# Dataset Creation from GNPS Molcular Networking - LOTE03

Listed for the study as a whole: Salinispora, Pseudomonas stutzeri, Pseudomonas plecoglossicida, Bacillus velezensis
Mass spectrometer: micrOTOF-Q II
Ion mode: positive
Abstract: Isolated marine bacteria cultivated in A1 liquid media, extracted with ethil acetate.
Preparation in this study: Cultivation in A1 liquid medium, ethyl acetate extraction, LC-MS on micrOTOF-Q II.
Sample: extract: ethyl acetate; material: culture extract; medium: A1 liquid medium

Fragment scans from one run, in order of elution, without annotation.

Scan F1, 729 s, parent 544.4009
m/e;Rel. Int.
544.3977;100
542.3345;4
399.3467;10
398.3417;31
389.2914;8
388.2818;20
371.2583;5
288.1666;4
287.1708;6
98.0924;4

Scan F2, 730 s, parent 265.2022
m/e;Rel. Int.
149.0624;9
135.0794;9
123.0772;13
122.0666;10
121.0631;100
119.0827;11
109.0624;29
105.0668;25
103.0506;15
91.0481;24

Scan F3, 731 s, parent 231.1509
m/e;Rel. Int.
121.0609;26
119.0728;10
116.1039;100
115.0508;14
109.0823;11
107.0752;10
105.0663;23
103.0497;14
93.0635;8
91.0479;35

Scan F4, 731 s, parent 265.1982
m/e;Rel. Int.
135.0793;10
123.0790;16
121.0632;100
119.0817;14
115.0510;9
109.0635;35
105.0669;24
103.0504;17
93.0631;10
91.0477;28

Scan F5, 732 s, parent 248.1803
m/e;Rel. Int.
121.0648;100
119.0805;16
115.0513;20
109.0646;26
105.0693;42
103.0518;28
95.0769;29
94.0635;20
93.0628;17
91.0473;68

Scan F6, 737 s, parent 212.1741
m/e;Rel. Int.
115.0558;52
109.0944;36
107.0853;55
105.0763;20
98.0599;20
97.0605;38
96.0761;24
95.0795;76
93.0627;65
91.0485;100

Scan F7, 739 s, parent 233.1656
m/e;Rel. Int.
117.1075;17
116.1051;100
115.0502;4
105.0676;8
100.0702;17
91.0496;9

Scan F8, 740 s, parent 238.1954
m/e;Rel. Int.
136.0759;7
134.0557;7
122.0580;68
118.0622;8
117.0574;14
110.0562;12
109.0503;100
108.0427;10
104.0471;36
91.0420;17

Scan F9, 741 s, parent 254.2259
m/e;Rel. Int.
121.1002;21
119.0824;17
113.0564;35
109.0971;73
107.0899;32
105.0650;35
97.0603;100
95.0797;84
93.0613;18
91.0483;27

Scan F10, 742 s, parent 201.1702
m/e;Rel. Int.
130.0598;17
128.1146;19
120.0339;12
116.1043;100
115.0503;37
114.0649;14
105.0633;26
100.0735;40
95.0847;11
91.0487;19

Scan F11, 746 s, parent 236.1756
m/e;Rel. Int.
123.0604;6
122.0579;52
118.0602;8
117.0553;8
110.0577;10
109.0495;100
105.0543;6
104.0468;36
100.0719;6
91.0415;12

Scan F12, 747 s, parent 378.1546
m/e;Rel. Int.
376.2413;38
376.1411;18
361.1594;42
360.1727;100
359.2216;16
342.1565;28
331.1760;14
132.0406;30
120.0403;39
105.0693;18

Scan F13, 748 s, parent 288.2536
m/e;Rel. Int.
286.1501;6
272.1858;19
271.1798;100
111.0800;6
109.0993;14
107.0814;6
105.0715;5
100.0730;6
96.0797;6
95.0775;25

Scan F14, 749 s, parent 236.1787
m/e;Rel. Int.
134.0591;5
123.0644;5
122.0572;58
118.0608;6
117.0549;8
110.0567;10
109.0497;100
105.0568;8
104.0461;34
91.0386;16

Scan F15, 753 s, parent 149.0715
m/e;Rel. Int.
132.0375;100
106.0954;16
105.0343;49
104.0531;22

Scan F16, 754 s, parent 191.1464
m/e;Rel. Int.
173.1416;31
130.0594;29
129.0613;32
116.0518;44
115.0580;80
109.1128;38
107.0833;100
105.0695;78
95.0787;33
91.0417;78

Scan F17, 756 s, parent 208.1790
m/e;Rel. Int.
121.0988;26
109.1005;40
108.0889;43
107.0827;100
105.0654;88
104.0406;25
96.0779;58
95.0813;62
93.0571;38
91.0476;91

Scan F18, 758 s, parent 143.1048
m/e;Rel. Int.
130.1015;9
126.0335;8
114.0384;16
113.0266;100
112.0149;34
99.0289;20

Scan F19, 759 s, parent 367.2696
m/e;Rel. Int.
351.0987;94
349.1916;84
333.0930;79
331.1075;78
305.1168;53
304.0971;100
279.0948;56
130.0639;58
120.0504;68
117.0913;57

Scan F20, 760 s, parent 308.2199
m/e;Rel. Int.
308.2201;100
306.2015;8
291.1278;27
290.1842;14
275.2038;16
274.2017;10
273.1038;6
105.0673;13
101.0555;8
95.0835;8

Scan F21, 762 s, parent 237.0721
m/e;Rel. Int.
131.0493;16
115.0516;100
109.0499;37
106.0338;16
105.0340;28
104.0513;18
103.0526;29
102.0791;17
100.0705;23
91.0476;34

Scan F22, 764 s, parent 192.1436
m/e;Rel. Int.
150.1209;25
122.0933;21
112.0721;45
110.0560;31
107.0747;18
106.0610;33
105.0639;100
94.0562;24
93.0599;19
91.0452;95

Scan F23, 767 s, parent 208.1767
m/e;Rel. Int.
124.0730;41
110.0805;11
108.0853;14
107.0778;19
105.0665;34
98.0516;13
96.0757;100
95.0808;20
94.0551;11
91.0491;12

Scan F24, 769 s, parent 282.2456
m/e;Rel. Int.
263.0784;76
131.0508;39
121.0922;40
109.0578;47
107.0876;42
105.0633;62
103.0561;100
95.0820;68
93.0587;25
91.0493;96

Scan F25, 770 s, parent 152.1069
m/e;Rel. Int.
135.0826;31
134.0882;40
116.0414;47
110.0737;40
109.0947;31
106.0508;9
91.0495;100

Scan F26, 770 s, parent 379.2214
m/e;Rel. Int.
377.1165;5
361.1995;5
342.1776;5
301.1005;6
150.0554;20
132.0426;100
115.0400;5
107.0767;5
105.0324;13
104.0473;7

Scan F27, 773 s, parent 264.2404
m/e;Rel. Int.
123.1064;19
121.0937;25
117.0627;16
109.0964;92
107.0822;62
105.0691;75
100.0728;14
95.0772;100
93.0648;38
91.0481;83

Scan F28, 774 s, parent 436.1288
m/e;Rel. Int.
436.1286;48
392.1878;26
391.1887;80
373.1860;9
332.1729;19
331.1721;100
321.1507;26
319.0598;9
314.1410;10
303.1361;13

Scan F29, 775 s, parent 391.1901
m/e;Rel. Int.
391.1888;18
373.1863;5
354.2780;5
333.1743;4
332.1735;16
331.1686;100
321.1490;15
303.1372;8
261.1278;8

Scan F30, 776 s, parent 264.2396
m/e;Rel. Int.
131.0845;18
121.0902;16
109.0983;56
107.0784;33
106.0736;19
105.0762;36
100.0681;37
95.0783;100
93.0619;19
91.0462;62

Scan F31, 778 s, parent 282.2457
m/e;Rel. Int.
266.2127;25
123.1084;25
117.0677;24
109.0982;66
107.0834;62
105.0654;71
100.0713;26
95.0789;100
93.0656;41
91.0482;68

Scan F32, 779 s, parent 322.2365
m/e;Rel. Int.
322.2346;100
320.2220;23
306.2199;2
305.2125;2
289.2266;2
288.2257;5
263.0860;2
115.0712;2
105.0602;3
95.0736;2

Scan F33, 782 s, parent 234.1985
m/e;Rel. Int.
122.0586;44
118.0578;20
117.0986;13
116.1014;15
110.0546;13
109.0510;100
108.0383;20
104.0456;71
100.0697;23
91.0403;24

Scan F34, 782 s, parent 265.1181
m/e;Rel. Int.
248.0887;13
247.0888;37
131.0345;12
130.0337;100
120.0426;20
118.0638;8
117.0574;6
116.0469;13
107.0819;7
102.0295;27

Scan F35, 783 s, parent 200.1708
m/e;Rel. Int.
163.1141;16
150.0868;17
116.1096;20
114.0758;16
108.0838;16
104.0361;20
101.0620;16
100.0728;100
95.0805;36
92.0401;18

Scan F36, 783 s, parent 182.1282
m/e;Rel. Int.
125.1240;13
125.0565;14
117.0701;18
113.0511;22
112.0722;100
109.0771;22
107.0616;22
98.9828;16
93.0703;26
92.0554;18

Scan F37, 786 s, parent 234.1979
m/e;Rel. Int.
141.0691;19
122.0579;37
117.0727;19
116.1101;17
115.0570;53
109.0479;54
105.0599;19
104.0464;100
100.0711;33
91.0398;43

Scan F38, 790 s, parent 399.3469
m/e;Rel. Int.
399.3458;100
382.3102;6
159.1143;7
157.0991;8
147.1140;6
145.0977;6
133.0975;7
126.1241;15
99.0942;8
98.0921;70

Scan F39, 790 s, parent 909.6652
m/e;Rel. Int.
400.3474;40
399.3447;100
398.3422;67

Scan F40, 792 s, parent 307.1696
m/e;Rel. Int.
305.1997;39
291.1868;24
288.1711;12
273.1867;10
272.1625;12
133.0483;11
132.0435;100
113.0934;20
105.0396;29
104.0478;24

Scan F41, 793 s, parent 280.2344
m/e;Rel. Int.
123.0734;19
121.0994;23
119.0860;19
107.0783;38
105.0694;100
103.0505;19
95.0795;49
93.0658;15
92.0482;18
91.0490;36

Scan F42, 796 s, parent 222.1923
m/e;Rel. Int.
136.0572;14
126.0495;12
124.0748;33
120.0815;14
112.0756;19
108.0475;11
104.0669;17
98.0579;24
96.0760;100
91.0479;32

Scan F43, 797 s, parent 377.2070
m/e;Rel. Int.
375.2264;12
359.1976;12
358.2001;12
340.1905;12
322.1767;7
150.0587;11
133.0467;6
132.0437;100
105.0399;7
104.0461;13

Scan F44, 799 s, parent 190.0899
m/e;Rel. Int.
144.0249;22
133.1025;24
130.0586;100
129.0506;36
127.0890;22
123.0821;27
121.1023;23
106.0581;21
103.0444;64
91.0489;20

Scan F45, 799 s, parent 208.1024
m/e;Rel. Int.
172.0762;21
154.0678;8
146.0945;15
131.0697;13
130.0640;100
129.0438;13
128.0472;32
120.0429;10
104.0476;14
103.0496;47

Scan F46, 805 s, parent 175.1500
m/e;Rel. Int.
133.0983;46
129.0683;28
119.0775;33
115.0500;100
109.0197;35
105.0692;29
102.9996;26
99.0123;27
95.0213;32
91.0486;50

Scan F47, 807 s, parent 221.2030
m/e;Rel. Int.
136.0751;22
130.0669;23
124.0701;28
115.0499;29
105.0743;67
103.0550;20
96.0752;50
95.0830;32
94.0631;35
91.0465;100

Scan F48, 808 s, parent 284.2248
m/e;Rel. Int.
266.2089;18
133.1005;15
119.0819;41
117.0673;16
109.0899;15
107.0836;34
105.0680;100
97.0590;23
95.0781;27
91.0481;46

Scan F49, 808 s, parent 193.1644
m/e;Rel. Int.
122.0769;25
119.0777;29
118.0883;18
117.0666;20
105.0628;47
103.0515;34
98.0538;21
95.0833;56
93.0604;24
91.0492;100

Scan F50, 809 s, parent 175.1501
m/e;Rel. Int.
156.0535;54
133.1064;40
131.0741;34
119.0943;55
116.1311;43
116.0587;35
115.0538;36
105.0639;77
95.0028;43
91.0495;100

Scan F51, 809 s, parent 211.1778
m/e;Rel. Int.
121.0978;18
119.0817;28
115.0550;37
109.0952;60
107.0835;26
105.0666;52
100.0706;24
96.0784;14
95.0788;100
91.0461;19

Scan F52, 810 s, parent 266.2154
m/e;Rel. Int.
133.0936;43
119.0867;26
117.0675;24
115.0538;48
112.0843;26
109.0634;25
105.0661;100
97.0624;41
95.0724;28
91.0480;81

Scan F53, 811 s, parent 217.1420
m/e;Rel. Int.
137.0477;23
120.0391;42
119.0333;21
118.0528;13
116.1015;83
105.0529;12
104.0439;27
102.0879;100
101.0768;15
100.0716;82

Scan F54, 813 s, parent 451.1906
m/e;Rel. Int.
434.1877;11
433.1752;62
431.1973;8
413.3055;4
396.2764;5
322.1236;16
321.1271;100
144.0485;5
118.0274;4
105.0629;6

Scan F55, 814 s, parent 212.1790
m/e;Rel. Int.
121.1032;30
115.0509;44
111.0800;31
107.0831;57
105.0671;100
100.0692;43
95.0785;66
93.0617;46
92.0505;31
91.0467;62

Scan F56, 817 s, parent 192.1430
m/e;Rel. Int.
133.0969;16
124.0681;7
117.0717;5
112.0671;8
108.0812;6
106.0625;13
105.0651;100
103.0474;41
93.0657;7
91.0479;32

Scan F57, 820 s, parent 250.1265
m/e;Rel. Int.
182.0550;42
165.0266;6
150.0000;16
135.0479;8
134.0447;100
125.0016;5
119.0332;5
109.0481;32
108.0405;10
107.0337;54

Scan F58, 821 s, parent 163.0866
m/e;Rel. Int.
121.0699;7
120.0361;10
115.0374;9
110.0756;7
106.0734;20
105.0677;100
103.0580;23
102.0338;7
92.0400;6
91.0575;11

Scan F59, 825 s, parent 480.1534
m/e;Rel. Int.
480.1586;66
447.3150;28
429.3115;49
411.3035;46
394.2741;34
344.1156;28
343.1089;100
325.0939;47
297.1015;62
105.0631;18

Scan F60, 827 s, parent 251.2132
m/e;Rel. Int.
182.0508;28
149.9987;10
136.0798;12
134.0445;100
122.0580;11
116.1052;22
109.0512;49
108.0394;21
107.0347;96
91.0469;34

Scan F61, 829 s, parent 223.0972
m/e;Rel. Int.
130.0624;47
117.0581;76
115.0459;25
108.0641;14
107.0603;27
105.0527;12
104.0482;100
103.0493;33
95.0580;13
90.0404;11

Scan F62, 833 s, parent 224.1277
m/e;Rel. Int.
130.0627;44
125.0710;8
118.0550;12
117.0558;100
115.0535;26
107.0563;23
104.0442;20
103.0509;30
95.0508;12
91.0456;8

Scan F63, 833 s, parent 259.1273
m/e;Rel. Int.
245.1564;41
135.0708;48
131.0813;42
116.1075;65
115.0530;71
112.0708;42
109.0913;43
105.0407;47
104.0468;56
95.0738;100

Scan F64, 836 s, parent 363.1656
m/e;Rel. Int.
361.3075;30
344.2265;51
343.2347;100
330.1902;30
326.2074;98
325.2353;31
310.1411;37
278.0947;42
268.1267;34
105.0584;42

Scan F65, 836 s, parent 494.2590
m/e;Rel. Int.
406.1873;8
358.2122;7
347.2090;18
346.2087;100
345.1477;10
330.1909;6
329.1891;25
328.2026;10
277.1261;6
132.0457;6

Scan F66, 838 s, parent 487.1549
m/e;Rel. Int.
487.1575;100
485.2593;9
485.1559;6
468.2683;6
452.3153;5
451.2538;6
442.0891;5
383.1226;5
323.0931;5
109.0625;5

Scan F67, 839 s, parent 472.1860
m/e;Rel. Int.
472.1865;100
454.2116;6
386.1544;7
385.1421;34
367.1339;22
335.1223;6
300.1097;8
299.1095;36
291.0732;17
281.0962;42

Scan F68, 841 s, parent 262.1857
m/e;Rel. Int.
122.0940;22
106.0774;9
105.0670;100
104.0431;6
103.0501;36
96.0878;4
95.0778;18

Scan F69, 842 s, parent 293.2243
m/e;Rel. Int.
277.1858;22
277.1225;29
276.1863;48
275.1098;34
259.1642;20
123.0726;19
119.0792;26
107.0794;39
105.0673;100
91.0495;37

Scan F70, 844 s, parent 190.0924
m/e;Rel. Int.
145.0811;9
129.0456;8
119.0477;10
118.0610;11
117.0683;8
116.0476;15
115.0607;15
106.0587;10
105.0647;100
103.0557;28

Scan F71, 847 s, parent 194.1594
m/e;Rel. Int.
177.1680;11
124.1634;11
121.0787;13
117.0670;11
106.0651;25
105.0743;56
103.0435;15
98.0531;23
96.0747;100
93.0625;11

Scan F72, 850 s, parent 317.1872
m/e;Rel. Int.
317.1850;26
301.1742;4
300.1754;18
299.1740;100
271.1796;9

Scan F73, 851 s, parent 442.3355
m/e;Rel. Int.
440.2578;54
426.2681;31
425.3120;100
423.1802;30
408.1670;30
371.2486;39
329.1859;43
328.2022;96
311.1805;27
117.0836;42

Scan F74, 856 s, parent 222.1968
m/e;Rel. Int.
124.0708;31
112.0771;7
109.0938;10
107.0873;6
103.0562;6
98.0543;10
97.0800;18
96.0739;100
95.0799;7
93.0753;6

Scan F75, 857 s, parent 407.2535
m/e;Rel. Int.
389.2488;15
373.2884;16
372.2881;55
355.2745;24
354.2800;57
337.2535;30
319.2437;12
271.2061;13
150.0576;16
132.0423;100

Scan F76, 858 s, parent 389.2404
m/e;Rel. Int.
373.2660;56
372.2859;42
370.3110;16
355.2790;38
354.2742;100
338.2587;16
337.2468;50
335.2426;20
319.2299;26
105.0669;25

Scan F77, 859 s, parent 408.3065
m/e;Rel. Int.
373.2943;24
372.2851;100
355.2721;27
354.2781;84
337.2520;43
319.2406;21
132.0444;16
119.0825;10
107.0781;10
105.0663;12

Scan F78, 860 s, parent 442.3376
m/e;Rel. Int.
440.1994;13
427.1457;17
426.2829;20
425.3131;100
424.2576;13
367.2657;23
328.2013;38
309.2321;21
262.0945;24
117.0879;99

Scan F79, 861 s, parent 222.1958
m/e;Rel. Int.
124.0788;33
112.0766;27
110.0578;23
109.0934;24
107.0812;38
98.0555;23
97.0775;13
96.0750;100
95.0754;21
94.0603;17

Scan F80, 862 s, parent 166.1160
m/e;Rel. Int.
150.1297;21
106.9974;7
106.0550;9
105.0652;100
97.9592;6
97.0640;20
96.0670;12
91.0562;24

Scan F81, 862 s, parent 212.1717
m/e;Rel. Int.
135.1160;13
124.0758;41
115.0515;24
114.0955;14
112.0729;15
110.0821;16
100.0720;18
99.0584;15
98.0564;39
96.0727;100

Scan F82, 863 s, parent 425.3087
m/e;Rel. Int.
408.3027;7
407.1398;11
390.2903;7
373.2925;13
372.2861;42
355.2820;30
354.2781;100
338.2537;13
337.2531;37
319.2489;7

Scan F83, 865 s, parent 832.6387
m/e;Rel. Int.
817.6195;33
816.6172;76
815.6135;36
409.3140;64
408.3108;100
372.2882;25
355.2814;53
354.2790;78
338.2544;23
337.2523;37

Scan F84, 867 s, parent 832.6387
m/e;Rel. Int.
817.6192;36
816.6152;85
815.6127;44
409.3135;70
408.3111;100
372.2898;30
355.2818;54
354.2798;75
338.2561;27
337.2534;39

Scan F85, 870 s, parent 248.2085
m/e;Rel. Int.
129.0742;15
122.0581;73
117.0553;16
116.1270;19
115.0512;15
109.0473;100
107.0733;15
104.0460;89
93.0527;13
91.0454;20

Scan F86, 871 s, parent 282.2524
m/e;Rel. Int.
265.1920;70
264.2162;62
264.0811;63
131.0777;55
123.1204;51
121.0992;57
97.0769;49
96.0706;100
94.0622;59
91.0451;70

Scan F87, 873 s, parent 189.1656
m/e;Rel. Int.
135.1161;51
130.0714;45
129.0665;46
126.0758;42
120.0360;47
119.0827;45
118.0865;43
106.0637;93
102.0941;100
91.0483;67

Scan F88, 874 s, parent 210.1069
m/e;Rel. Int.
119.0848;25
117.0579;27
116.0479;18
115.0521;100
113.0528;18
109.0973;28
105.0703;33
97.0590;19
95.0782;78
91.0485;42

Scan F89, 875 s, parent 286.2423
m/e;Rel. Int.
269.2260;21
268.2261;79
251.1991;41
123.1081;20
109.0974;61
107.0813;55
105.0655;45
95.0801;100
93.0631;23
91.0461;27

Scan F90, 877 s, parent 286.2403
m/e;Rel. Int.
269.2321;22
268.2236;78
251.2033;29
109.0983;52
107.0845;27
105.0672;32
99.0737;14
95.0789;100
93.0642;13
91.0499;26

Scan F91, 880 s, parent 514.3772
m/e;Rel. Int.
514.3764;100
499.3583;1
498.3449;2
497.3624;1
455.3480;2
395.3386;1
378.3062;1
120.0411;2
99.0966;1
98.0923;7

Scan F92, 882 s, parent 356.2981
m/e;Rel. Int.
356.2979;58
354.2167;43
340.2884;25
340.1222;23
339.2514;54
337.1838;100
294.2379;53
292.2216;26
107.0815;48
96.0775;34

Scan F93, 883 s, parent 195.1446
m/e;Rel. Int.
132.0465;43
122.0851;78
111.0662;49
109.0480;45
107.0747;100
105.0790;44
96.0787;45
93.0608;69
92.0484;60
91.0463;56

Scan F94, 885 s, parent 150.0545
m/e;Rel. Int.
133.0515;23
132.1519;10
132.0380;100
108.0375;15
105.0291;71
104.0573;47
100.0053;22

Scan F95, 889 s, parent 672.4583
m/e;Rel. Int.
409.3140;17
408.3083;45
391.2984;13
390.2973;44
373.2914;21
372.2878;68
354.2776;31
337.2514;13
150.0563;46
132.0430;100

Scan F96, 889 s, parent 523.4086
m/e;Rel. Int.
507.3253;8
506.3333;17
390.2971;15
373.2955;20
372.2912;74
355.2870;32
354.2797;100
337.2578;11
120.0434;6
105.0630;8

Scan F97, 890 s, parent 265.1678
m/e;Rel. Int.
150.0563;12
133.0458;9
132.0432;100
120.0415;32
116.1043;9
105.0311;49
104.0475;26

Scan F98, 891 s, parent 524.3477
m/e;Rel. Int.
524.3458;100
507.3414;8
506.3412;22
489.3167;5
488.3263;7
471.2929;4
372.2820;13
355.2730;4
354.2777;15
105.0688;4

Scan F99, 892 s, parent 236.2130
m/e;Rel. Int.
135.0884;29
133.0689;41
124.0727;76
112.0686;46
110.0561;18
105.0602;27
100.0632;39
98.0528;22
96.0757;100
91.0477;59

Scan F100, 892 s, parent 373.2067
m/e;Rel. Int.
356.2704;16
355.2130;50
354.2679;100
338.2271;28
337.2189;61
328.2469;19
319.2210;22
310.2343;27
105.0650;17
91.0463;16
